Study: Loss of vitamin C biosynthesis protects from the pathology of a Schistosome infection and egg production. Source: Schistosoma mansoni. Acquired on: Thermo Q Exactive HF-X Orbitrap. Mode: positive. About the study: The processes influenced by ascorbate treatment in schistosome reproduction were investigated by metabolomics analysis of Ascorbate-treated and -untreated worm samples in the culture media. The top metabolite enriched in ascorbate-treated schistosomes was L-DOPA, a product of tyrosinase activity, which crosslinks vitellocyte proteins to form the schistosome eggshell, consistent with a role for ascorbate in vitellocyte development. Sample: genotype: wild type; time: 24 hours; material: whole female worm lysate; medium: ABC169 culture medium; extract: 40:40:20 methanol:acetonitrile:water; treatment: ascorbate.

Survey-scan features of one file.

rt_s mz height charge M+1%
622 120.102 1.0e5 - -
622 92.070 1.0e5 - -
622 813.242 1.0e5 - -
622 239.138 9.6e4 - -
622 328.930 8.3e4 - -
622 760.582 7.3e4 - -
622 190.107 7.3e4 - -
622 166.097 7.1e4 - -
622 423.182 6.3e4 - -
622 606.367 3.8e4 - -
623 213.098 1.9e6 - -
623 118.088 1.9e5 - -
623 207.017 1.0e5 - -
623 95.085 8.2e4 - -
623 145.133 7.1e4 - -
623 241.081 6.8e4 - -
623 344.905 4.7e4 - -
624 277.102 7.6e5 1 14
624 259.092 2.5e5 - -
624 212.152 1.7e5 - -
624 224.956 8.8e4 - -
624 178.058 7.8e4 - -
624 299.084 6.6e4 - -
624 698.253 5.3e4 - -
625 187.000 7.3e5 - -
625 208.982 4.6e5 - -
625 132.065 1.6e5 - -
625 204.026 1.5e5 - -
625 183.965 1.2e5 - -
625 133.027 1.0e5 - -
625 260.001 5.6e4 - -
625 140.010 4.9e4 - -
625 212.078 4.0e4 - -
626 140.994 1.9e5 - -
626 294.835 1.6e5 - -
626 98.984 1.6e5 - -
626 252.976 1.5e5 - -
626 212.087 1.3e5 - -
626 257.932 1.2e5 - -
626 248.021 1.2e5 - -
626 137.983 7.5e4 - -
626 212.107 6.9e4 - -
626 273.905 5.9e4 - -
626 123.058 5.7e4 - -
626 215.094 5.1e4 - -
628 174.886 1.3e5 - -
628 450.886 1.1e5 - -
628 170.117 5.2e4 - -
629 212.100 3.9e5 - -
629 212.038 1.5e5 - -
629 118.089 1.4e5 - -
629 455.842 7.8e4 - -
630 263.087 5.0e5 1 15
630 158.912 4.7e5 - -
630 278.861 4.1e5 - -
630 212.101 3.5e5 - -
630 262.887 3.4e5 - -
630 148.096 6.6e4 - -
630 140.107 6.5e4 - -
630 155.154 5.7e4 - -
630 118.095 5.1e4 - -
630 310.086 4.2e4 - -
631 142.938 7.4e5 - -
631 245.076 1.3e5 - -
631 414.784 1.2e5 - -
631 382.836 9.2e4 - -
631 123.080 7.4e4 - -
631 225.042 7.4e4 - -
631 269.107 7.3e4 - -
631 139.050 6.9e4 - -
631 465.143 6.7e4 - -
631 190.049 5.2e4 - -
632 398.810 1.6e5 - -
632 265.131 8.7e4 - -
632 257.149 8.5e4 - -
632 285.069 8.3e4 - -
632 85.028 5.4e4 - -
632 116.094 4.2e4 - -
633 136.061 2.1e6 - -
633 212.101 2.6e5 - -
633 270.147 1.4e5 - -
633 744.678 1.3e5 - -
633 145.097 7.9e4 - -
633 212.164 6.1e4 - -
633 199.107 5.8e4 - -
633 819.642 4.7e4 - -
634 249.071 6.1e5 1 6
634 315.079 6.0e5 - -
634 606.082 3.9e5 1 19
634 170.092 2.2e5 - -
634 180.894 1.9e5 - -
634 212.089 1.5e5 - -
634 819.344 1.4e5 - -
634 164.920 1.3e5 - -
634 628.064 1.1e5 - -
634 157.073 9.8e4 - -
634 196.868 9.4e4 - -
634 202.180 7.8e4 - -
634 129.102 7.8e4 - -
634 211.107 7.7e4 - -
634 178.058 7.7e4 - -
634 155.081 7.6e4 - -
634 745.042 6.9e4 - -
634 158.154 5.9e4 - -
634 562.341 5.5e4 - -
636 271.053 1.1e5 - -
636 391.283 7.3e4 - -
636 265.111 6.6e4 - -
636 164.091 5.7e4 - -
636 149.071 5.2e4 - -
637 910.051 1.3e5 - -
637 818.843 8.5e4 - -
637 113.090 6.3e4 - -
637 281.967 5.0e4 - -
637 108.044 4.7e4 - -
638 375.936 5.4e4 - -
639 160.901 8.7e4 - -
639 104.992 8.2e4 - -
639 74.060 7.0e4 - -
639 91.058 5.9e4 - -
640 309.165 7.5e4 - -
641 458.346 1.9e5 - -
641 869.142 1.1e5 - -
641 81.033 5.3e4 - -
641 354.284 5.2e4 - -
641 746.672 4.1e4 - -
643 208.169 1.3e5 - -
643 405.198 6.2e4 - -
643 571.239 6.1e4 2 85
643 239.148 6.0e4 - -
644 259.021 5.3e5 - -
644 156.079 3.4e5 - -
644 212.099 3.1e5 - -
644 299.013 1.8e5 - -
644 118.110 1.5e5 - -
644 100.112 1.1e5 - -
644 156.113 1.0e5 - -
644 225.398 9.4e4 - -
644 132.076 8.6e4 - -
644 193.001 6.7e4 - -
644 374.902 4.9e4 - -
644 150.112 4.7e4 - -
644 154.044 4.3e4 - -
645 98.984 2.0e5 - -
645 654.059 1.9e5 - -
645 277.031 1.8e5 - -
645 502.372 1.3e5 - -
645 156.073 1.2e5 - -
645 195.112 1.1e5 - -
645 178.122 9.6e4 - -
645 507.026 9.5e4 - -
645 89.079 8.4e4 - -
645 109.101 7.9e4 - -
645 167.081 6.3e4 - -
645 320.995 5.5e4 - -
645 359.028 5.1e4 - -
645 300.471 4.3e4 - -
646 466.012 7.2e5 1 10
646 152.056 3.2e5 - -
646 481.986 1.7e5 - -
646 172.152 1.2e5 - -
646 818.943 1.2e5 - -
646 294.057 6.8e4 - -
647 487.994 1.9e5 - -
647 503.968 1.1e5 - -
647 275.977 5.8e4 - -
648 152.047 1.7e5 - -
648 142.086 5.0e4 - -
648 525.949 4.0e4 - -
649 84.081 3.4e5 - -
649 118.063 1.1e5 - -
649 212.038 8.3e4 - -
649 112.075 7.4e4 - -
649 293.097 7.3e4 - -
649 255.158 6.2e4 - -
651 744.863 1.0e5 - -
651 87.044 6.3e4 - -
652 547.970 2.6e5 1 25
652 212.101 1.6e5 - -
652 204.994 8.0e4 - -
652 403.179 6.2e4 - -
652 87.092 6.0e4 - -
653 484.974 8.9e5 1 11
653 502.001 2.5e5 - -
653 522.930 7.1e4 - -
653 137.045 7.0e4 - -
653 97.028 6.6e4 - -
653 331.044 6.4e4 - -
653 528.925 5.9e4 - -
653 528.938 5.6e4 - -
654 506.944 1.7e5 - -
654 506.956 1.7e5 - -
654 189.073 7.2e4 - -
654 117.102 6.8e4 - -
655 275.024 1.9e5 - -
655 222.054 8.7e4 - -
655 213.123 6.3e4 - -
656 165.051 9.4e5 1 7
656 234.077 8.8e5 1 6
656 236.998 4.0e5 - -
